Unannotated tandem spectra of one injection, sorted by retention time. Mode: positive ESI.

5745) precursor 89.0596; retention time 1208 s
89.0597 = 999
72.0445 = 138
58.0290 = 37
72.0808 = 37
81.0258 = 28

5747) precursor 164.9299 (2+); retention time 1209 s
164.9301 = 999
62.9820 = 405
142.0350 = 20
119.0191 = 20
120.9661 = 16

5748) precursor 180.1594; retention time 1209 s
165.9008 = 999
109.8661 = 865
111.1403 = 862
97.0764 = 739
57.0136 = 707
85.0166 = 695
103.9122 = 679
56.0503 = 654

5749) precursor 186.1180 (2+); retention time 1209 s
124.9376 = 999
186.1183 = 172
86.0965 = 123
127.0041 = 71
138.0551 = 45

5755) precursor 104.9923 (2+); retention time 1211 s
119.6309 = 999
95.0491 = 909
84.5228 = 886
54.1397 = 839
51.4205 = 819
85.8472 = 780
96.0653 = 761
51.5246 = 759
65.5647 = 751
81.5298 = 738
93.5937 = 731
78.5053 = 716
73.0387 = 710
67.2732 = 698
51.6209 = 626

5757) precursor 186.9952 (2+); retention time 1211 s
104.9924 = 999
88.0215 = 76

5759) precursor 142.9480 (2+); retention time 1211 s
124.9376 = 999
142.9482 = 604
125.1075 = 117
97.1013 = 73
55.0546 = 69
58.0735 = 42
97.0649 = 40
109.1013 = 34
83.0855 = 33

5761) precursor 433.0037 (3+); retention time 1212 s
104.9924 = 999
186.9955 = 597
149.0235 = 114
268.9148 = 36

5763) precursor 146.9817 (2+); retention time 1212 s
130.0500 = 999
84.0444 = 933
146.9818 = 361
123.9646 = 194
84.0807 = 188
73.0841 = 188
105.0699 = 100
72.0808 = 96
101.0597 = 95
119.0856 = 62
130.1420 = 61
101.0708 = 59
91.0541 = 53
91.6228 = 47
135.7889 = 46
69.0336 = 44
161.1091 = 44
149.9584 = 44
60.5823 = 43
127.3644 = 41
112.4577 = 41
81.5035 = 40
58.9049 = 39
128.3097 = 39
56.8765 = 38
80.0830 = 37
97.6960 = 37
79.2376 = 36

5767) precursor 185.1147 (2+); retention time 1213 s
185.1149 = 999
87.0998 = 637
124.9999 = 295
126.0032 = 181
61.0844 = 85
60.0810 = 51

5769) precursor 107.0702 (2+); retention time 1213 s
89.0597 = 999
63.0443 = 41
107.0701 = 31
91.6222 = 30

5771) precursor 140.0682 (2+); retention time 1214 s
140.0683 = 999
74.0964 = 439
114.0890 = 83
98.9754 = 83
116.9860 = 56
134.9965 = 27
98.9842 = 16
96.0783 = 15

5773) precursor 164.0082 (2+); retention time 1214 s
120.9662 = 999
57.0702 = 168
58.0735 = 146
89.0597 = 130
90.0631 = 125
56.0579 = 65
55.0546 = 58

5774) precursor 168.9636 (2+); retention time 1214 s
168.9639 = 999
109.0649 = 787
81.0699 = 495
123.0807 = 427
151.0480 = 360
95.0856 = 254
85.0285 = 160
152.0707 = 146
109.1012 = 114
127.0756 = 95
123.1172 = 91
140.9949 = 85
146.1986 = 74
83.6601 = 62
96.1465 = 61
69.8088 = 59
76.6087 = 59
52.3325 = 58
85.2143 = 56
68.9368 = 55
67.0545 = 55
65.4105 = 52

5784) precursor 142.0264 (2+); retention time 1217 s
57.0702 = 999
55.0546 = 450
142.0266 = 153
60.0447 = 126
83.0856 = 113
101.0962 = 105
119.0191 = 97

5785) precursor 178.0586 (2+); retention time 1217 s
178.0588 = 999
133.0373 = 292
88.0216 = 120
120.9662 = 64
192.1529 = 10
105.9286 = 10

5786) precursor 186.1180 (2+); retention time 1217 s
124.9376 = 999
86.0964 = 866
127.0041 = 572
186.1182 = 274
60.0810 = 211
138.0551 = 128
88.1032 = 109
144.0657 = 91
126.0032 = 57
126.0550 = 44
167.9799 = 34
70.0652 = 31

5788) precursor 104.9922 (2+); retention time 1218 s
116.5702 = 999
87.0441 = 962
102.4380 = 925
84.9612 = 893
118.0535 = 836
75.8003 = 826
64.3253 = 791
95.7759 = 772
80.9868 = 760
118.8229 = 744
109.7958 = 742
75.9484 = 717
57.9032 = 689
50.7912 = 686
55.9977 = 652

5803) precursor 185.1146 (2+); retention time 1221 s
87.0998 = 999
124.9999 = 444
126.0032 = 275
185.1149 = 259
61.0844 = 128
60.0810 = 98
86.0965 = 39
98.9842 = 39
105.1104 = 32

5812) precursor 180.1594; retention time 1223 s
95.9692 = 999
70.0653 = 967
109.0932 = 867
87.0954 = 796
99.0554 = 724
82.9455 = 690

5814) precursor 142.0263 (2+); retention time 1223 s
57.0702 = 999
55.0546 = 349
142.0266 = 158
83.0856 = 123
60.0446 = 118
101.0961 = 94
119.0191 = 72
114.0914 = 56

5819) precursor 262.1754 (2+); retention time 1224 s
70.0652 = 999
84.0808 = 713
175.1190 = 329
60.0559 = 306
245.1241 = 290
112.0869 = 232
262.1752 = 181
115.0866 = 135
202.9771 = 129
158.0925 = 117
203.1027 = 112
175.1441 = 93
86.0964 = 83
116.0706 = 79
202.1187 = 66
244.1402 = 62
228.0978 = 57
88.0757 = 56
130.0863 = 50
217.1182 = 50
157.1083 = 46
130.0612 = 45
227.1138 = 45
140.0819 = 43

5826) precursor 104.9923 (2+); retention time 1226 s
87.0441 = 999
91.6236 = 416
91.6210 = 325
121.9931 = 226
122.0648 = 223
97.6288 = 205
58.6786 = 200
61.8119 = 194
101.9501 = 189
93.5779 = 187
70.2328 = 183
110.0215 = 178

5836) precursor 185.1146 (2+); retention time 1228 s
87.0998 = 999
124.9999 = 451
126.0032 = 273
185.1148 = 144
61.0844 = 134
60.0810 = 95
98.9841 = 36
86.0964 = 35

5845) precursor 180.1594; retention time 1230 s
99.0917 = 999
172.9525 = 833
99.0552 = 829
66.0577 = 814
142.0863 = 773
92.8993 = 726
77.9813 = 687
111.8876 = 652

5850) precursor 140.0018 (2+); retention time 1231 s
98.9753 = 999
116.9859 = 770
134.9965 = 395
56.9651 = 117
153.0070 = 43
74.0965 = 31

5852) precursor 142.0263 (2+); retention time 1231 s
57.0702 = 999
55.0546 = 421
83.0855 = 130
119.0190 = 122
60.0447 = 120
142.0266 = 111
101.0961 = 61
114.0913 = 34

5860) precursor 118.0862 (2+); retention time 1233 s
118.0863 = 999
59.0732 = 72
58.0654 = 65
72.0808 = 21
83.1991 = 6

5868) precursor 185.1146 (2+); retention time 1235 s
87.0998 = 999
124.9999 = 450
126.0032 = 278
61.0844 = 137
185.1148 = 131
60.0810 = 94
86.0964 = 36
98.9841 = 34

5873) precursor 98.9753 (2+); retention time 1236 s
56.9651 = 999
98.9754 = 495
116.9859 = 434

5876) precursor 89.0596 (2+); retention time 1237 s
89.0597 = 999
58.0291 = 74
72.0445 = 68
72.0809 = 44
71.0685 = 39
66.2635 = 31
96.0848 = 31
83.5604 = 29
90.7964 = 28
52.9922 = 28
73.5526 = 27
67.3463 = 27
94.7501 = 26
86.1042 = 26
84.6232 = 26
83.6565 = 26
55.5243 = 23
51.0544 = 23
56.6150 = 22

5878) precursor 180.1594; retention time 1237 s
99.0919 = 999

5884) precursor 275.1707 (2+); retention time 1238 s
84.0808 = 999
129.1023 = 228
101.1074 = 102
147.0765 = 98
130.0500 = 61
258.1446 = 38
275.1712 = 31

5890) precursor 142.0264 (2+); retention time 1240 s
57.0702 = 999
55.0546 = 463
83.0856 = 132
60.0447 = 131
142.0264 = 112
101.0961 = 74
125.1074 = 52
91.6224 = 50
119.0190 = 31

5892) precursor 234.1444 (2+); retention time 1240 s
84.0808 = 999
129.1022 = 143
101.1074 = 51
147.1128 = 48
217.1182 = 46
234.1447 = 42
130.0863 = 40

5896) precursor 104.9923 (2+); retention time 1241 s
87.0441 = 999
95.0491 = 246
90.1756 = 115
99.6438 = 113
78.3850 = 112
90.9501 = 108
64.7390 = 108
87.6203 = 107
54.0982 = 102
64.4554 = 99
56.7300 = 97
57.0909 = 94
53.1480 = 90

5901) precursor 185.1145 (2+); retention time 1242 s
87.0998 = 999
124.9999 = 431
126.0032 = 280
61.0844 = 145
185.1148 = 141
60.0810 = 94
98.9841 = 35
86.0964 = 34

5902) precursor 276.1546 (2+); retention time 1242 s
84.0808 = 999
130.0863 = 733
147.1128 = 262
167.1179 = 203
213.1233 = 148
130.0499 = 143
85.0841 = 128
84.0444 = 106
259.1284 = 102
129.1022 = 79

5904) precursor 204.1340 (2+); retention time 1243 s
84.0808 = 999
187.1077 = 133
129.1022 = 81
204.1343 = 56
126.0550 = 37
138.0550 = 35

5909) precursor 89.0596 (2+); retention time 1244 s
89.0597 = 999
72.0444 = 139
58.0290 = 37
72.0808 = 34
85.8704 = 30
109.3697 = 30
105.8819 = 29
65.9265 = 28
71.0686 = 26
61.9185 = 25
58.8978 = 23
65.4122 = 23
53.0775 = 22

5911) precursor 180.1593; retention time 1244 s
131.8289 = 999
63.9050 = 868
111.0082 = 830
105.0944 = 817
112.8973 = 793
103.0402 = 791
99.0914 = 760
104.9707 = 692

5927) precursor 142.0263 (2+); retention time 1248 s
57.0702 = 999
55.0546 = 434
83.0855 = 126
60.0446 = 99
142.0266 = 88
119.0190 = 57
101.0962 = 52

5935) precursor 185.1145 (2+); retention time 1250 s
87.0998 = 999
124.9999 = 475
126.0032 = 276
185.1148 = 143
61.0844 = 128
60.0810 = 117
86.0964 = 42
98.9841 = 34
105.1103 = 32

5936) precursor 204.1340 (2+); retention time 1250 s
84.0808 = 999
187.1077 = 140
129.1022 = 76
126.0550 = 68
204.1342 = 52
84.0444 = 44
138.0550 = 40

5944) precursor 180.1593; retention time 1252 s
75.1690 = 999
142.4492 = 941
167.9943 = 822
138.2631 = 812
102.6785 = 810
96.6224 = 793
84.6398 = 781
63.8215 = 774
91.6218 = 763
80.5912 = 759
57.4562 = 753
59.3764 = 722
56.5867 = 721

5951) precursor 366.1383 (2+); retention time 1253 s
138.0550 = 999
168.0655 = 148
126.0550 = 113
144.0655 = 40
186.0761 = 39
98.0600 = 39
96.0443 = 39

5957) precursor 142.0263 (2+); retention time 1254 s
57.0702 = 999
55.0546 = 428
60.0446 = 146
142.0265 = 93
83.0855 = 76
119.0189 = 64
101.0962 = 63
118.9674 = 54

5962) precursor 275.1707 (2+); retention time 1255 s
84.0808 = 999
129.1022 = 280
101.1074 = 117
147.0765 = 73
71.0856 = 61
130.0499 = 54
57.0702 = 54
258.1444 = 50
130.0863 = 47
101.0710 = 41
147.1127 = 41
275.1710 = 38

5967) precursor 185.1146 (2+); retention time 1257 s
87.0998 = 999
124.9999 = 456
126.0032 = 262
185.1148 = 188
61.0844 = 131
60.0810 = 90
98.9841 = 36
86.0964 = 32

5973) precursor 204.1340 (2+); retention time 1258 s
84.0808 = 999
126.0550 = 162
187.1077 = 147
84.0444 = 130
138.0550 = 127
129.1022 = 87
204.1340 = 62
144.0655 = 46
141.1022 = 31

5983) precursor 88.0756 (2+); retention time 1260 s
88.0757 = 999
70.0652 = 275
72.9981 = 42
60.0446 = 33
56.0497 = 17
71.0491 = 15

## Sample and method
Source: Mus musculus
MS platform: Thermo Exactive Plus Orbitrap
Sample: material: bone marrow-derived macrophages; method: HILIC, positive mode; genotype: wild type; treatment: medium control (no LPS, complete medium); time: 9 h; chromatography: HILIC; XBridge BEH Amide (150 x 2.1mm, 2.5um)
Dataset: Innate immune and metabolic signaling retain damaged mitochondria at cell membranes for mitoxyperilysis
